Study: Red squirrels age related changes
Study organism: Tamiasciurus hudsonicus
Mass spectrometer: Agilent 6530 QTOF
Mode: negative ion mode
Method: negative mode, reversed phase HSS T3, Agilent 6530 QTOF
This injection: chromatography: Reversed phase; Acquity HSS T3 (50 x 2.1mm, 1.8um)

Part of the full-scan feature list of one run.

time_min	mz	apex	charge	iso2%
24.83	596.526	2.0e3	1	-
24.83	119.908	2.0e3	1	-
24.83	362.947	1.8e3	-	-
24.83	948.556	1.6e3	1	-
24.84	803.573	3.6e3	-	-
24.84	869.601	1.9e3	-	-
24.85	173.957	3.5e3	-	-
24.85	792.553	1.4e3	-	-
24.86	816.527	5.3e3	-	-
24.86	791.577	2.1e3	-	-
24.88	760.530	4.8e3	1	29
24.88	790.559	2.8e3	-	-
24.88	896.463	2.2e3	1	-
24.88	857.533	2.1e3	-	-
24.89	788.581	6.7e3	1	-
24.89	584.526	3.0e3	1	-
24.91	774.544	1.1e4	1	-
24.91	700.527	7.4e3	1	11
24.91	744.550	2.9e3	1	-
24.92	367.358	5.3e3	1	-
24.92	683.490	2.6e3	1	-
24.92	890.525	2.3e3	1	-
24.92	435.346	1.8e3	-	-
24.94	824.583	1.5e3	1	-
24.95	862.558	4.0e3	1	-
24.95	940.551	2.7e3	-	-
24.95	934.533	1.7e3	1	-
24.95	864.541	1.4e3	1	-
24.96	736.529	5.5e3	1	21
24.96	777.612	3.0e3	-	-
24.97	203.972	1.8e3	-	-
24.98	827.627	5.2e3	-	-
24.98	218.954	2.8e3	-	-
24.98	829.585	2.5e3	-	-
24.98	936.550	1.4e3	-	-
24.99	173.927	8.8e3	-	-
24.99	868.564	5.6e3	1	51
24.99	828.594	4.7e3	-	-
24.99	906.585	4.5e3	1	22
25.00	946.579	7.5e3	1	23
